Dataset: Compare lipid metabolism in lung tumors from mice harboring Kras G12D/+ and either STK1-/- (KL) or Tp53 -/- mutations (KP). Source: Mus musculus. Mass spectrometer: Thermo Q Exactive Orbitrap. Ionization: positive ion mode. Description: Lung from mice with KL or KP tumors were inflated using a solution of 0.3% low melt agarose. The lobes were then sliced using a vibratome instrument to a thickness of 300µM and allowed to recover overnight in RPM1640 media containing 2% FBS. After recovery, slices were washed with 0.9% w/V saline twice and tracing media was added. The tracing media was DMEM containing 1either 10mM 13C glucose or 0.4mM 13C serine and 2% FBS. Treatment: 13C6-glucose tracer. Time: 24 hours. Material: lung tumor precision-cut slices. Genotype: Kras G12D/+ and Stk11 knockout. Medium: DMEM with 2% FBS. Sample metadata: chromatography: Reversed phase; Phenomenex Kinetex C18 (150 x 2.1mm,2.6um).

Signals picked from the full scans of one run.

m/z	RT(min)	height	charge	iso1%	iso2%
756.553	11.49	4.0e8	1	46	13
759.563	11.49	8.3e7	1	39	9
878.569	11.49	4.4e7	1	57	14
838.559	11.49	1.4e7	1	51	-
738.506	11.52	2.2e7	1	44	13
703.575	11.53	1.9e9	1	43	11
1406.142	11.53	5.5e7	1	92	39
1459.121	11.53	2.4e7	1	83	38
725.556	11.53	1.6e7	1	40	11
798.644	11.54	1.2e7	1	57	19
714.505	11.54	1.2e7	1	47	11
854.568	11.55	5.5e7	1	52	17
857.578	11.55	1.1e7	1	51	12
1483.121	11.55	1.0e7	1	106	48
1409.105	11.56	6.0e7	1	85	37
792.553	11.56	1.1e7	1	44	-
780.553	11.58	2.8e8	1	48	-
830.569	11.58	5.8e7	1	55	15
1486.084	11.58	4.3e7	1	86	-
728.611	11.58	1.4e7	-	-	-
833.579	11.58	1.3e7	1	47	14
735.634	11.58	1.2e7	1	33	-
1536.100	11.58	9.7e6	1	105	-
1412.069	11.59	2.4e8	1	80	39
723.594	11.59	3.1e7	1	44	59
729.614	11.59	2.0e7	1	67	-
727.607	11.59	1.5e7	-	-	-
706.538	11.60	2.8e9	1	43	11
709.547	11.60	2.8e8	1	37	13
719.580	11.60	6.1e7	1	59	83
716.570	11.60	5.0e7	-	-	-
717.574	11.60	4.9e7	-	-	-
718.577	11.60	4.9e7	-	-	-
715.567	11.60	3.7e7	-	-	-
714.563	11.60	3.6e7	-	-	-
712.557	11.60	2.9e7	-	-	-
713.560	11.60	2.6e7	-	-	-
731.621	11.60	2.4e7	1	43	74
738.506	11.64	2.3e7	1	48	12
1462.084	11.64	1.7e7	1	100	-
809.579	11.65	2.4e7	1	44	13
768.553	11.65	1.5e7	1	45	15
788.522	11.65	1.3e7	1	54	13
1512.099	11.65	1.0e7	1	96	-
782.568	11.66	2.1e8	1	50	13
806.569	11.66	9.2e7	1	46	-
744.553	11.66	3.5e7	1	49	12
641.302	11.66	3.2e7	1	28	3
605.550	11.66	2.9e7	1	40	11
1488.095	11.66	2.1e7	1	92	41
764.558	11.66	1.1e7	1	43	-
794.589	11.66	9.3e6	1	43	10
785.578	11.67	3.7e7	1	44	10
729.591	11.67	2.3e7	1	40	8
764.522	11.67	1.5e7	1	42	-
738.645	11.67	1.1e7	1	56	10
740.557	11.68	1.5e7	1	48	12
790.558	11.68	1.4e7	-	-	-
1438.084	11.69	6.5e7	1	88	42
1514.113	11.69	2.0e7	1	90	41
742.585	11.70	1.4e7	-	-	-
744.592	11.71	1.8e7	-	-	-
743.589	11.71	1.8e7	-	-	-
749.609	11.71	1.7e7	1	47	51
735.562	11.72	2.6e8	1	32	-
745.595	11.72	2.4e7	1	73	110
1469.116	11.73	2.9e7	1	38	20
741.582	11.73	1.1e7	-	-	-
1476.140	11.73	9.0e6	1	106	100
754.534	11.74	1.8e7	1	49	-
1437.137	11.74	1.2e7	1	91	41
1464.099	11.75	5.9e8	1	90	45
705.590	11.76	1.1e8	1	41	12
732.554	11.77	4.2e9	1	45	12
690.506	11.77	3.1e7	1	40	11
737.568	11.77	2.2e7	-	-	-
873.764	11.79	1.4e7	1	65	-
870.753	11.79	1.1e7	1	68	29
948.783	11.79	1.0e7	1	34	-
944.769	11.80	1.3e7	1	66	30
1538.115	11.81	1.9e8	1	91	-
766.574	11.81	8.9e6	1	51	15
806.569	11.82	2.2e9	1	50	15
828.550	11.82	1.3e7	1	51	13
821.618	11.82	1.2e7	1	49	80
809.578	11.83	2.8e8	1	39	10
1612.131	11.83	1.1e8	1	104	56
819.611	11.83	9.1e6	1	78	-
1514.115	11.84	4.2e7	1	95	-
1526.105	11.84	9.5e6	1	86	49
1588.131	11.85	9.4e7	1	99	53
720.553	11.85	9.3e7	1	42	11
723.563	11.85	1.0e7	1	35	-
1490.116	11.86	2.6e7	1	85	48
795.612	11.86	1.1e7	-	-	-
1502.106	11.86	9.8e6	1	104	65
782.569	11.87	1.5e9	1	48	-
785.578	11.87	2.8e8	1	41	11
1564.131	11.87	1.3e8	1	97	51
764.521	11.87	6.1e7	1	46	14
793.606	11.87	9.6e6	1	66	-
767.532	11.88	2.6e7	1	44	11
797.619	11.88	9.3e6	1	57	89
1540.131	11.89	2.0e8	1	92	49
772.616	11.90	9.0e6	-	-	-
1516.131	11.90	1.6e8	1	90	48
758.569	11.91	2.0e9	1	46	13
761.579	11.91	3.2e8	1	39	9
690.543	11.91	2.3e7	1	43	-
773.619	11.91	1.8e7	1	48	69
1522.085	11.92	1.7e7	1	95	53
771.613	11.92	1.5e7	-	-	-
770.609	11.92	1.0e7	-	-	-
1498.084	11.93	2.5e7	1	89	47
722.512	11.93	1.9e7	1	49	9
769.606	11.93	1.0e7	-	-	-
1474.083	11.94	1.3e7	1	103	41
1450.121	11.94	9.2e6	1	84	38
740.523	11.95	1.8e8	1	48	12
743.532	11.95	4.2e7	1	39	12
832.585	11.96	4.8e7	1	57	16
719.532	11.96	2.4e7	1	41	8
716.523	11.97	1.3e8	1	45	11
692.559	11.97	7.5e7	1	39	10
790.538	11.98	3.8e7	1	46	15
1570.161	11.98	1.1e7	-	-	-
808.585	11.99	5.4e8	1	51	14
811.595	11.99	1.2e8	1	45	15
793.548	11.99	8.9e6	1	43	14
751.601	12.00	2.0e7	1	46	12
1593.162	12.00	1.2e7	1	60	49
746.569	12.01	2.0e8	1	46	11
830.635	12.02	1.8e7	1	61	19
766.538	12.03	1.3e8	1	45	12
769.548	12.04	2.3e7	1	46	-
716.559	12.05	1.2e8	1	40	-
947.780	12.05	9.9e7	1	62	19
742.538	12.05	6.7e7	1	37	8
944.770	12.05	5.7e7	1	64	29
870.754	12.05	3.3e7	1	56	20
873.764	12.05	3.1e7	1	58	21
796.584	12.05	1.1e7	-	-	-
784.584	12.06	4.1e8	-	-	-
787.595	12.06	8.5e7	1	40	15
714.618	12.06	6.4e7	1	53	14
674.512	12.06	2.8e7	1	40	10
728.604	12.06	1.6e7	1	56	18
718.575	12.07	1.8e8	1	44	9
731.607	12.07	5.5e7	1	49	9
790.574	12.08	2.3e8	1	50	12
834.601	12.08	1.9e7	1	58	-
820.584	12.08	1.5e7	1	54	17
1518.146	12.10	3.0e7	1	97	53
1452.136	12.10	1.7e7	1	86	43
1492.132	12.10	1.6e7	1	96	-
1524.135	12.10	2.6e7	1	83	-
756.550	12.10	1.4e7	-	-	-
520.509	12.10	1.3e7	1	41	-
538.519	12.10	9.2e6	1	45	-
748.615	12.11	3.3e7	-	-	-
743.598	12.11	2.2e7	-	-	-
759.653	12.11	1.6e7	-	-	-
747.612	12.12	3.8e7	-	-	-
742.595	12.12	2.0e7	-	-	-
761.659	12.12	1.6e7	1	54	95
741.592	12.12	1.4e7	-	-	-
757.645	12.12	1.2e7	-	-	-
734.570	12.13	3.2e9	1	45	12
1468.131	12.13	4.2e8	1	90	45
737.578	12.13	4.0e8	1	36	9
749.618	12.13	4.1e7	1	56	75
746.609	12.13	3.5e7	-	-	-
745.605	12.13	3.2e7	-	-	-
753.632	12.13	1.6e7	1	53	61
765.673	12.13	9.0e6	-	-	-
744.602	12.14	2.9e7	-	-	-
1482.090	12.15	5.5e7	1	89	-
760.656	12.15	9.9e6	-	-	-
748.527	12.17	2.1e8	1	49	13
1500.136	12.17	3.9e7	1	90	-
766.574	12.17	1.9e8	1	52	11
1526.150	12.17	2.3e7	1	92	-
792.590	12.18	1.5e8	1	48	13
772.584	12.18	1.5e7	1	54	16
1458.090	12.19	5.0e7	1	95	47
1472.049	12.19	1.4e7	1	81	63
742.574	12.20	6.1e7	1	42	-
834.601	12.20	1.9e7	1	47	-
724.528	12.21	5.4e8	1	47	11
1448.048	12.21	2.8e7	1	91	44
1502.148	12.21	2.6e7	1	88	-
669.334	12.22	1.3e7	1	39	-
768.589	12.23	3.2e8	1	49	12
1494.148	12.24	7.1e7	1	94	46
1484.105	12.24	4.3e7	1	94	54
700.527	12.24	4.0e7	1	39	11
1528.166	12.24	3.5e7	1	97	49
774.542	12.24	2.5e7	1	54	13
1504.163	12.24	1.4e7	1	84	48
1552.168	12.25	9.2e6	1	101	-
